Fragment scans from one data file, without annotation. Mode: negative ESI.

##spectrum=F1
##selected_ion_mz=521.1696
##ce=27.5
#Peak m/z	RelativeIntensity
175.0397	100
160.0162	82
521.1652	45
337.0938	40
71.0127	28
168.0423	23
153.0189	23
59.0127	22
132.0211	19
101.0235	18
153.0552	17
193.0505	15
134.0368	14
96.9592	13
123.0444	13
89.0234	13
85.0285	10
113.0235	9

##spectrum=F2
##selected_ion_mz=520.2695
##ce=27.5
#Peak m/z	RelativeIntensity
152.9953	100
78.9580	42
433.2370	24
520.2690	6
96.9687	5
171.0060	4
434.2406	4

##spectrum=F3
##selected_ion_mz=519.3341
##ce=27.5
#Peak m/z	RelativeIntensity
519.3346	100
152.9953	23
78.9580	14
501.3246	13
393.2660	9
411.2762	8
125.0965	7
331.2655	7
291.1975	7
375.2554	7
331.2281	5
293.2136	4
315.1982	4
185.1186	4
165.1279	3
483.3163	3
333.2072	3
331.1892	2

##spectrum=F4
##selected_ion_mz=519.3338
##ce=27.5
#Peak m/z	RelativeIntensity
519.3344	100
152.9953	27
78.9579	15
501.3236	15
393.2656	9
411.2762	9
331.2656	8
291.1973	6
375.2547	6
125.0965	6
293.2133	4
483.3159	4
315.1967	4
185.1183	4
331.2282	4
333.2082	3
61.9872	3
331.1903	3

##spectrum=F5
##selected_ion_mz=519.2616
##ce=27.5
#Peak m/z	RelativeIntensity
145.0289	100
519.2573	58
117.0338	25
71.0127	8
59.0127	7
357.2653	7
119.0495	6
163.0396	6
101.0235	5
146.0325	5
85.0284	4
73.0284	3
113.0236	2
89.0234	2

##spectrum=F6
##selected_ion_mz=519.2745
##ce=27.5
#Peak m/z	RelativeIntensity
152.9953	100
78.9580	49
519.2725	15
96.9687	6
171.0060	4

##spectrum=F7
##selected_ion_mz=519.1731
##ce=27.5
#Peak m/z	RelativeIntensity
151.0395	100
59.0126	79
71.0127	45
101.0235	36
125.0237	32
163.0608	30
307.1044	29
103.0391	29
89.0234	25
73.0283	18
85.0285	17
121.0287	14
93.0336	13
119.0342	13
91.0179	11
137.0238	11
247.0828	8
97.0286	7

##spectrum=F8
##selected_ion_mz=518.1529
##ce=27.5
#Peak m/z	RelativeIntensity
191.0560	100
146.0242	12
85.0285	9
192.0595	4
93.0337	3
118.0292	3
87.0078	3

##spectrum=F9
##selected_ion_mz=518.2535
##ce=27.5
#Peak m/z	RelativeIntensity
152.9953	100
78.9579	45
431.2210	22
96.9686	6
518.2537	5
171.0058	4
432.2242	3

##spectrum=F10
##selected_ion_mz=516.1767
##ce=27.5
#Peak m/z	RelativeIntensity
126.9950	100
59.0127	51
166.0982	18
71.0127	15
89.0234	10
161.0452	8
101.0235	8
61.9872	6
68.0243	6
113.0236	6
85.0287	4
119.0342	4
127.9979	3
73.0284	3
179.0558	2
60.0160	2

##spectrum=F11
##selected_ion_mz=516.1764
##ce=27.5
#Peak m/z	RelativeIntensity
126.9949	100
59.0127	40
166.0981	19
89.0234	19
71.0127	19
101.0235	9
119.0343	8
113.0236	7
179.0558	7
85.0285	5
127.9984	4
161.0452	4

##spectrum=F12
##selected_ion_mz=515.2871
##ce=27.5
#Peak m/z	RelativeIntensity
515.2874	100
71.0127	48
101.0235	31
85.0285	23
383.2450	21
113.0236	19
73.0284	19
161.0451	19
59.0127	18
89.0234	12
99.0079	9
83.0127	6
95.0129	4
159.0295	4
125.0237	3
131.0341	3
55.0178	2
57.0334	2

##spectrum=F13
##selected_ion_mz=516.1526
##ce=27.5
#Peak m/z	RelativeIntensity
265.0724	100
223.0612	58
325.0937	56
295.0827	38
205.0503	28
149.0239	25
206.0579	25
221.0822	24
164.0476	23
190.0268	23
61.9872	21
59.0127	19
179.0349	18
161.0240	15
191.0340	14
135.0443	14
237.0777	14
163.0399	12

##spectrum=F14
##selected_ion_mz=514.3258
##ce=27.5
#Peak m/z	RelativeIntensity
61.9872	100

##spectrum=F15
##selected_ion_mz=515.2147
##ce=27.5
#Peak m/z	RelativeIntensity
59.0127	100
381.1198	10
71.0127	8
221.0816	2

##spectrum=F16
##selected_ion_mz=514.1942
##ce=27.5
#Peak m/z	RelativeIntensity
162.0192	100
59.0126	32
147.0320	24
324.0730	19
300.0284	12
179.0559	12
297.0620	10
89.0234	10
478.1086	9
135.0082	8
477.1042	8
315.0522	7
61.9872	7
71.0127	7
301.0310	7
125.0238	6
161.0114	6
316.0555	5

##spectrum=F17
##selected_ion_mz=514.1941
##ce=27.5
#Peak m/z	RelativeIntensity
59.0127	100
89.0234	52
179.0558	43
71.0127	36
119.0342	20
101.0235	19
113.0236	16
242.0826	14
161.0453	8
224.0718	6
143.0345	6
61.9872	6
87.0075	5
85.0285	4
185.0483	4
175.0401	3
160.0161	3
478.1431	3

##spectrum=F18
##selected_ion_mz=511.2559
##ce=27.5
#Peak m/z	RelativeIntensity
121.0288	100
122.0321	5

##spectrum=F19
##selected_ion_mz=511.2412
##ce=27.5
#Peak m/z	RelativeIntensity
61.9872	100
207.1026	48
71.0127	43
225.1134	39
511.2418	21
59.0127	20
109.0650	19
163.1123	12
101.0235	11
253.0936	11
479.2152	10
137.0240	10
461.2048	10
199.1340	9
93.0336	9
243.1245	9
181.1236	9
89.0235	8

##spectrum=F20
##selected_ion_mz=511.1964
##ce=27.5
#Peak m/z	RelativeIntensity
61.9872	100
59.0127	91
163.0609	62
511.1942	50
247.0825	45
101.0237	38
71.0128	36
201.0555	35
181.0872	30
219.0662	29
173.0608	27
89.0235	25
137.0237	25
349.2025	25
317.1396	19
177.0554	18
167.1078	18
202.0269	15

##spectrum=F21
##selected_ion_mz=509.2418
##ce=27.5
#Peak m/z	RelativeIntensity
509.2404	100
137.0238	63
93.0336	22
347.0679	13
332.0445	8
71.0128	7
346.0657	5
101.0235	5
331.0418	5
345.0623	5
317.0210	5
85.0285	4
59.0126	4
330.0389	4
113.0236	3
73.0283	3
138.0272	3
136.0159	3

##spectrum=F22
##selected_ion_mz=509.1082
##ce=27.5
#Peak m/z	RelativeIntensity
255.0514	100
195.0298	47
152.0109	25
153.0189	23
315.0726	21
167.0346	19
61.9872	17
315.0165	15
327.0727	12
287.0204	11
109.0287	11
341.0884	8
108.0208	8
329.0311	8
59.0126	8
346.0340	8
71.0127	7
183.0300	7

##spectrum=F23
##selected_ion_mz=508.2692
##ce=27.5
#Peak m/z	RelativeIntensity
311.2236	100
293.2130	88
508.2692	69
78.9580	15
312.2267	12
294.2166	11
214.0486	9
249.2227	7
140.0110	6
163.1123	6
125.0962	3
152.9955	3
196.0377	2

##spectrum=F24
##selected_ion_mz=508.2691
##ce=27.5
#Peak m/z	RelativeIntensity
311.2236	100
508.2693	42
195.1389	14
293.2132	12
312.2273	12
78.9580	9
214.0488	5
167.1437	4
140.0114	4
183.1387	3
196.0380	2
213.1494	2

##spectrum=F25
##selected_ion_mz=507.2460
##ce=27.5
#Peak m/z	RelativeIntensity
139.0395	100
124.0159	95
447.2241	70
59.0127	61
71.0127	59
89.0234	58
123.0081	42
101.0235	40
149.0451	33
179.1075	26
113.0237	21
99.0078	18
85.0285	17
73.0284	16
161.0451	16
161.0966	13
448.2286	12
135.1176	11

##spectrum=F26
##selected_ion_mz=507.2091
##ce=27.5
#Peak m/z	RelativeIntensity
59.0126	100
211.0975	94
196.0739	39
181.0503	37
212.1008	9
75.0076	9
447.1877	8
161.0449	7
71.0127	7
235.0821	6
116.0345	6
74.0237	5
74.9897	4
136.9911	4
116.9278	4
101.0236	3
61.9872	3
153.0192	3

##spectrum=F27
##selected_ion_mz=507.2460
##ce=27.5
#Peak m/z	RelativeIntensity
139.0395	100
124.0159	95
447.2241	70
59.0127	61
71.0127	59
89.0234	58
123.0081	42
101.0235	40
149.0451	33
179.1075	26
113.0237	21
99.0078	18
85.0285	17
73.0284	16
161.0451	16
161.0966	13
448.2286	12
135.1176	11

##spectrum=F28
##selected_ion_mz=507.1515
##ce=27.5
#Peak m/z	RelativeIntensity
205.0507	100
190.0270	98
507.1575	81
175.0397	50
160.0161	43
124.0160	34
175.0035	33
367.1042	19
168.0061	18
123.0080	16
139.0396	15
337.0930	12
164.0475	12
191.0335	11
125.0241	11
223.0615	11
149.0238	10
149.9953	10

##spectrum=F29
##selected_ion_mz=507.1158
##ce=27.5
#Peak m/z	RelativeIntensity
507.1118	100
168.0061	53
125.0238	35
149.9954	28
345.0623	26
124.0160	20
190.0271	14
205.0506	13
315.0154	13
331.0689	12
123.0081	12
330.0393	11
175.0397	10
160.0161	7
134.0367	5
367.1039	5
175.0035	4
193.0508	4

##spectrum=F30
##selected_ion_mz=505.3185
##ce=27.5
#Peak m/z	RelativeIntensity
169.1230	100
213.1132	71
309.2080	69
505.3184	43
291.1974	25
151.1123	17
487.3072	9
310.2115	7
170.1262	6
214.1170	4
443.3178	4
61.9872	3
292.2014	3
97.0649	3
335.2594	2
181.1232	2
247.2074	2
165.1279	2

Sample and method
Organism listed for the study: Macadamia ternifolia
Instrument: Q Exactive
Data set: Reference metabolome of Macadamia ternifolia, several tissues, redundant spectra removed
